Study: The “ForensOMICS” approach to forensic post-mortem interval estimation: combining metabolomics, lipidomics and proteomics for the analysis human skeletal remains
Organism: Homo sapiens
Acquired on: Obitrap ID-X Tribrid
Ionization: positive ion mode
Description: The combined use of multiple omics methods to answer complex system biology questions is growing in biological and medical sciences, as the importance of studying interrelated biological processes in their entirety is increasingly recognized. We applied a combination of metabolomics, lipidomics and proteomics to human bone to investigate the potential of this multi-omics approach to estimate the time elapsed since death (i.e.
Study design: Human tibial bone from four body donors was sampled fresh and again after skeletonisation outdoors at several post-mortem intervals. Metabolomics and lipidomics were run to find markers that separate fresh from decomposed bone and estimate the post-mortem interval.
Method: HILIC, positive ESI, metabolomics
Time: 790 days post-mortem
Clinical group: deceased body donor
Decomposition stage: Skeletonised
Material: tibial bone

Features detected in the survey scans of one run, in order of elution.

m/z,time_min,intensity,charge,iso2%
284.2059,8.63,6.1e4,-,-
504.3370,8.63,5.9e4,-,-
399.2708,8.63,5.8e4,-,-
178.1219,8.63,5.8e4,-,-
163.1187,8.63,5.7e4,-,-
482.4036,8.63,5.6e4,-,-
423.2342,8.63,5.6e4,-,-
305.1562,8.63,5.5e4,-,-
643.9063,8.63,5.4e4,-,-
858.0993,8.63,5.4e4,-,-
563.0664,8.63,5.2e4,-,-
219.1154,8.63,5.2e4,-,-
500.3064,8.63,5.2e4,-,-
162.6952,8.63,5.1e4,-,-
797.9979,8.63,5.1e4,-,-
493.9836,8.63,4.9e4,-,-
559.2481,8.63,4.9e4,-,-
189.1227,8.64,2.4e5,-,-
271.1756,8.66,7.3e4,-,-
717.3184,8.67,5.6e4,-,-
126.0545,8.68,2.2e5,-,-
338.1425,8.68,1.5e5,-,-
385.1713,8.69,3.4e5,1,-
130.1585,8.69,2.9e5,-,-
316.1605,8.69,1.1e5,-,-
100.0753,8.69,8.5e4,-,-
430.2285,8.69,6.5e4,-,-
117.1018,8.70,1.3e5,-,-
274.1752,8.70,6.2e4,-,-
357.2124,8.70,5.6e4,-,-
407.1529,8.70,5.3e4,-,-
113.1069,8.71,1.0e5,-,-
288.1181,8.72,9.0e4,-,-
310.1000,8.72,5.6e4,-,-
276.1067,8.72,5.2e4,-,-
320.1707,8.73,5.9e4,-,-
328.1968,8.74,1.4e5,-,-
350.1791,8.74,1.4e5,-,-
383.2285,8.74,1.1e5,-,-
159.1123,8.74,7.8e4,-,-
499.2868,8.74,5.7e4,-,-
544.2835,8.74,5.4e4,-,-
356.2285,8.75,1.8e5,-,-
538.2606,8.75,1.5e5,1,-
188.1387,8.75,1.2e5,-,-
328.2320,8.75,1.1e5,-,-
261.0450,8.75,8.9e4,-,-
563.0664,8.75,8.7e4,-,-
216.1336,8.75,8.4e4,-,-
599.3779,8.75,7.6e4,-,-
239.0631,8.75,7.6e4,-,-
654.3803,8.75,7.4e4,-,-
775.4825,8.75,7.4e4,-,-
414.2337,8.75,7.3e4,-,-
513.8869,8.75,7.3e4,-,-
169.1694,8.75,7.2e4,-,-
948.7157,8.75,7.1e4,-,-
646.4670,8.75,6.9e4,-,-
167.1537,8.75,6.8e4,-,-
469.2757,8.75,6.6e4,-,-
548.3913,8.75,6.3e4,3,-
217.0812,8.75,6.0e4,-,-
607.0927,8.75,5.9e4,-,-
328.1493,8.75,5.9e4,-,-
318.2013,8.75,5.8e4,-,-
550.4166,8.75,5.8e4,-,-
522.3018,8.75,5.7e4,-,-
672.4027,8.75,5.6e4,-,-
240.1798,8.75,5.5e4,-,-
753.9707,8.75,5.4e4,-,-
533.7166,8.75,5.4e4,-,-
508.6583,8.75,5.2e4,-,-
361.1839,8.75,5.1e4,-,-
705.0099,8.75,4.9e4,-,-
257.1601,8.78,2.9e5,1,-
425.2501,8.78,2.2e5,1,-
726.0202,8.78,2.1e5,-,-
447.2319,8.78,2.0e5,1,-
144.1014,8.78,1.8e5,-,-
689.4897,8.78,1.7e5,-,-
173.4602,8.78,1.5e5,-,-
400.1821,8.78,1.5e5,1,-
422.1641,8.78,1.3e5,-,-
501.3020,8.78,8.6e4,-,-
696.4354,8.78,8.4e4,1,-
384.2341,8.78,7.9e4,-,-
526.3078,8.78,7.9e4,-,-
860.6648,8.78,7.8e4,-,-
731.4568,8.78,7.7e4,-,-
138.0545,8.78,7.6e4,-,-
387.2233,8.78,6.9e4,-,-
799.5536,8.78,6.9e4,-,-
340.2054,8.78,6.9e4,-,-
639.3080,8.78,6.6e4,-,-
563.4018,8.78,6.6e4,-,-
797.4949,8.78,6.3e4,-,-
814.3705,8.78,6.2e4,1,-
577.7425,8.78,5.8e4,-,-
766.3822,8.78,5.7e4,-,-
456.2445,8.78,5.2e4,-,-
570.4558,8.78,5.2e4,-,-
131.1619,8.78,5.1e4,-,-
378.2108,8.78,5.0e4,-,-
175.1184,8.79,7.4e4,-,-
313.1974,8.79,7.0e4,-,-
260.1596,8.82,1.0e5,-,-
220.9338,8.83,5.7e4,-,-
173.4605,8.84,1.0e5,-,-
259.1756,8.84,1.0e5,-,-
316.1970,8.84,8.1e4,-,-
304.1316,8.84,7.3e4,-,-
313.1861,8.84,6.7e4,-,-
215.1384,8.84,6.5e4,-,-
338.1790,8.84,5.7e4,-,-
472.2754,8.84,5.6e4,-,-
521.2696,8.84,5.0e4,-,-
281.1576,8.84,5.0e4,-,-
228.1447,8.86,9.7e4,-,-
279.1419,8.88,2.0e5,1,-
223.1070,8.88,2.0e5,1,-
117.1382,8.88,1.6e5,-,-
421.2164,8.88,7.4e4,-,-
240.1335,8.88,6.4e4,-,-
384.2236,8.88,6.1e4,-,-
173.4615,8.88,6.1e4,-,-
373.2191,8.88,6.0e4,-,-
276.1367,8.88,5.2e4,-,-
372.2231,8.88,5.0e4,-,-
596.3390,8.88,5.5e4,1,-
288.9210,8.90,1.4e5,-,-
216.9220,8.90,1.1e5,-,-
306.8935,8.90,7.5e4,-,-
267.1422,8.90,6.5e4,-,-
538.2607,8.90,4.9e4,-,-
420.8843,8.91,8.5e4,-,-
442.8686,8.91,5.5e4,-,-
417.8788,8.92,1.3e5,-,-
621.8399,8.92,1.2e5,-,-
553.8524,8.92,1.1e5,-,-
131.0810,8.93,1.8e5,-,-
167.0785,8.94,1.5e5,-,-
217.1041,8.94,1.4e5,-,-
173.4590,8.94,1.3e5,-,-
393.2091,8.94,1.3e5,-,-
805.3440,8.94,1.2e5,-,-
437.2348,8.94,1.1e5,-,-
393.2242,8.94,1.1e5,-,-
757.8144,8.94,9.9e4,-,-
435.2319,8.94,9.6e4,-,-
261.1300,8.94,8.8e4,-,-
825.8015,8.94,8.3e4,-,-
226.9404,8.94,7.5e4,-,-
132.1015,8.94,6.8e4,-,-
893.7888,8.94,6.6e4,-,-
689.8271,8.94,6.3e4,-,-
449.2112,8.94,5.7e4,-,-
969.7960,8.94,5.5e4,-,-
560.2425,8.94,5.0e4,-,-
359.2395,8.95,1.7e5,1,-
287.1817,8.95,1.0e5,-,-
205.0690,8.95,7.7e4,-,-
376.1952,8.95,7.2e4,-,-
140.0677,8.95,5.8e4,-,-
226.1656,8.95,5.0e4,-,-
309.1524,8.96,3.2e5,-,-
477.2422,8.96,2.1e5,1,-
489.2422,8.96,1.3e5,1,-
839.3373,8.96,1.2e5,2,-
324.1633,8.96,7.1e4,-,-
447.2319,8.96,6.1e4,-,-
736.8551,8.97,2.2e5,1,-
941.3185,8.97,1.3e5,2,-
771.3499,8.97,9.1e4,-,-
518.2686,8.97,7.3e4,-,-
489.2059,8.97,6.5e4,-,-
173.4620,8.97,5.6e4,-,-
975.3121,8.98,1.5e5,2,-
907.3246,8.98,1.5e5,2,-
873.3310,8.98,1.2e5,2,-
737.3568,8.98,5.8e4,2,-
253.1263,8.99,2.3e5,1,-
299.2180,8.99,9.2e4,-,-
161.1027,8.99,6.8e4,-,-
357.1529,8.99,6.7e4,-,-
173.0779,8.99,6.0e4,-,-
525.2864,8.99,5.5e4,-,-
349.1826,9.01,1.1e5,-,-
305.1562,9.01,1.1e5,-,-
481.2608,9.01,7.9e4,-,-
569.3125,9.01,5.1e4,-,-
328.1968,9.02,1.1e5,-,-
608.8749,9.02,8.4e4,-,-
624.8454,9.02,8.0e4,-,-
343.1969,9.02,7.7e4,-,-
896.7927,9.02,5.1e4,-,-
130.1586,9.03,3.3e5,-,-
440.2493,9.03,1.6e5,-,-
313.1973,9.03,1.2e5,-,-
336.1156,9.03,9.7e4,-,-
692.8325,9.03,9.5e4,-,-
